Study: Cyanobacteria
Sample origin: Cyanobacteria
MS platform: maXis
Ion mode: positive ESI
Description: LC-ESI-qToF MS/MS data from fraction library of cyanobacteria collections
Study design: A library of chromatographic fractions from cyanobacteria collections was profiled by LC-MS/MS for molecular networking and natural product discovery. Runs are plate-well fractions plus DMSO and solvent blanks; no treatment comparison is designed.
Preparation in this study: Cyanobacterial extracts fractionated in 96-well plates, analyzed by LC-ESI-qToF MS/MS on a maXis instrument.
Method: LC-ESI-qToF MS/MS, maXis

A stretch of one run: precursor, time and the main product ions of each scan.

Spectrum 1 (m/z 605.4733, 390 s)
# ProductMz,INTENSITY (%)
100.111,13.1
120.042,11.6
168.817,13.4
186.126,12.2
196.169,11.9
207.098,13.1
210.070,15.5
210.148,25.4
224.167,14.0
225.168,19.7
237.076,14.9
246.153,12.2
247.158,14.3
248.070,16.1
248.120,32.9
251.088,14.0
291.167,14.0
291.193,15.2
308.218,12.2
310.160,12.5
313.280,12.5
353.158,11.6
362.194,54.0
364.164,22.4
365.154,45.7
366.160,17.0
368.187,15.2
381.199,12.5
422.161,15.8
438.482,15.8
492.257,11.9
508.150,11.9
534.712,11.9
591.381,14.0
602.373,100.0
603.385,32.2

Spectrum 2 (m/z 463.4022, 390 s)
# ProductMz,INTENSITY (%)
105.065,61.2
107.084,53.7
130.076,70.2
140.143,56.7
165.962,74.6
171.067,65.7
172.065,58.2
180.998,77.6
215.089,68.7
227.119,77.6
255.262,67.2
257.952,67.2
272.150,62.7
276.104,73.1
277.084,56.7
283.108,79.1
285.017,61.2
305.221,56.7
327.124,100.0
331.062,95.5
334.864,58.2
337.160,94.0
361.868,71.6
368.225,76.1
377.184,62.7
391.204,85.1
392.470,56.7
393.133,73.1
394.140,77.6
395.148,71.6
396.086,76.1
404.210,55.2
421.180,61.2
437.399,89.6
461.273,55.2
463.408,73.1

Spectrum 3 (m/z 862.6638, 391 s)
# ProductMz,INTENSITY (%)
128.021,19.0
200.970,17.4
306.187,19.4
346.240,18.2
349.037,17.4
412.161,22.7
428.253,19.8
430.922,20.2
444.191,26.4
461.135,19.8
466.168,20.2
467.309,21.1
484.191,25.6
493.405,16.9
537.251,21.1
538.268,30.2
551.008,18.6
568.294,17.8
593.275,100.0
594.277,35.5
595.276,29.3
611.285,27.3
656.529,27.3
664.122,17.4
708.338,94.2
709.331,82.2
710.340,26.9
711.339,17.8
721.175,21.9
761.564,20.2
762.201,20.2
763.213,17.8
790.467,20.2
825.238,17.4
839.285,20.2
860.215,35.5

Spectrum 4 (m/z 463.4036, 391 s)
# ProductMz,INTENSITY (%)
139.101,56.1
180.046,65.8
187.030,53.7
201.128,54.9
210.072,70.8
219.173,50.0
220.102,56.1
222.975,50.0
232.046,47.6
255.207,57.3
267.095,54.9
276.104,51.2
292.966,54.9
307.121,51.2
309.105,59.7
315.205,65.8
324.236,45.1
326.253,58.5
337.160,100.0
343.225,47.6
350.206,63.4
363.987,54.9
364.192,46.3
377.193,90.3
378.251,48.8
378.967,46.3
381.198,65.8
384.667,53.7
392.221,46.3
393.136,67.1
407.151,47.6
408.184,59.7
419.164,47.6
444.146,56.1
447.044,51.2
461.279,68.3

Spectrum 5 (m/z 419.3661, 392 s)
# ProductMz,INTENSITY (%)
101.114,44.8
102.051,42.7
114.052,51.0
116.069,82.3
121.068,53.1
139.061,49.0
143.069,44.8
151.096,44.8
167.066,46.9
183.070,46.9
197.040,49.0
210.113,44.8
233.129,54.2
243.170,86.5
247.131,46.9
264.114,50.0
274.941,50.0
290.912,52.1
291.120,61.5
325.904,57.3
342.889,47.9
353.189,54.2
355.701,69.8
356.263,45.8
359.134,69.8
364.223,86.5
364.732,51.0
365.724,60.4
376.222,45.8
378.216,46.9
385.234,43.8
385.359,45.8
397.302,83.3
398.311,100.0
412.101,51.0
416.175,50.0

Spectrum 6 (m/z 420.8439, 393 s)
# ProductMz,INTENSITY (%)
116.070,8.9
120.965,3.4
122.093,3.3
150.092,5.6
182.058,3.3
215.141,3.3
243.167,4.7
244.093,3.9
254.089,3.4
270.206,4.8
287.167,3.7
293.132,4.1
317.332,4.9
320.039,3.5
325.272,3.7
331.151,3.9
332.161,3.7
337.161,3.5
353.239,4.0
355.257,4.9
355.311,3.3
356.306,3.9
363.217,3.9
364.223,6.0
369.145,3.3
373.251,3.5
378.223,3.5
378.719,3.9
379.230,3.8
385.206,3.1
397.302,6.6
398.770,3.2
400.361,3.2
412.247,3.2
419.182,4.1
419.275,100.0

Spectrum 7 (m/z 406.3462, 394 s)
# ProductMz,INTENSITY (%)
120.989,62.0
133.098,54.4
148.089,58.2
158.054,49.4
170.040,100.0
177.163,53.2
201.091,49.4
201.952,49.4
217.031,55.7
222.123,48.1
230.946,46.8
250.146,57.0
251.147,44.3
260.993,65.8
267.970,48.1
274.152,57.0
335.212,46.8
352.118,73.4
366.252,46.8
388.250,44.3
404.243,38.0
404.741,46.8

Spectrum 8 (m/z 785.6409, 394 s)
# ProductMz,INTENSITY (%)
107.054,45.9
158.964,46.8
164.121,40.4
173.099,47.7
181.040,43.1
185.042,39.5
194.126,44.0
211.132,46.8
259.074,46.8
266.055,43.1
301.086,100.0
307.156,40.4
315.100,70.6
319.124,43.1
327.144,67.0
343.136,45.0
371.163,67.0
383.173,40.4
385.187,44.0
394.273,43.1
435.241,40.4
456.181,41.3
499.221,41.3
509.277,42.2
525.214,41.3
533.331,40.4
539.229,46.8
569.324,48.6
571.273,79.8
609.358,88.1
635.292,45.0
641.347,71.6
653.377,55.1
655.418,45.0
656.319,44.0
667.531,44.0

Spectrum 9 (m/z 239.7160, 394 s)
# ProductMz,INTENSITY (%)
101.957,44.7
141.051,30.7
154.109,46.5
162.970,50.0
163.070,37.7
165.106,87.7
167.068,36.0
177.070,35.1
184.032,32.5
186.076,39.5
199.066,35.1
204.107,34.2
213.103,34.2
218.135,100.0
220.126,30.7
223.026,44.7
225.142,85.1

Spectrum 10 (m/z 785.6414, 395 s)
# ProductMz,INTENSITY (%)
111.010,38.1
211.062,36.0
226.958,34.5
239.239,34.5
243.081,36.0
301.090,42.4
311.875,36.0
315.100,68.4
394.188,33.8
401.172,40.3
411.159,45.3
414.248,38.8
415.156,33.1
471.219,35.3
481.246,34.5
505.303,34.5
511.270,40.3
512.237,33.8
527.290,48.2
553.243,51.1
564.159,36.7
569.288,51.8
570.297,49.6
571.279,43.9
638.396,35.3
641.380,36.0
653.388,100.0
670.387,39.6
684.245,37.4
688.411,36.7
694.192,36.7
699.424,34.5
711.389,67.6
715.509,36.7
732.967,35.3
783.442,53.3

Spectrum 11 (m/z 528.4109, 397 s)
# ProductMz,INTENSITY (%)
110.140,44.2
158.147,50.8
165.083,35.2
177.115,37.7
219.082,46.7
229.138,43.4
252.081,42.6
265.091,100.0
266.091,45.9
278.100,41.0
303.147,35.2
309.192,36.9
328.150,35.2
329.166,42.6
334.207,38.5
343.139,41.0
353.212,35.2
359.256,37.7
360.195,41.8
363.098,38.5
374.197,37.7
388.176,61.5
397.697,36.9
419.182,41.0
429.291,36.9
430.227,37.7
456.228,43.4
468.271,42.6
510.275,83.6
511.282,38.5
512.280,44.2
519.115,41.0
524.370,44.2
525.294,49.2
525.491,46.7
526.279,43.4

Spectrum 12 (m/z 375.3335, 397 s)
# ProductMz,INTENSITY (%)
105.089,45.1
106.069,45.1
107.085,69.5
122.099,50.0
153.021,62.2
158.966,50.0
192.112,46.4
212.116,47.6
229.084,57.3
236.991,51.2
255.073,54.9
259.910,47.6
261.202,98.8
266.142,54.9
275.171,51.2
279.093,50.0
289.112,61.0
289.135,57.3
300.309,58.5
302.210,40.2
305.769,47.6
320.270,56.1
325.372,47.6
332.695,67.1
335.171,51.2
337.226,43.9
353.209,53.6
356.365,45.1
370.890,62.2
372.289,67.1
373.147,47.6
373.202,48.8
373.293,100.0
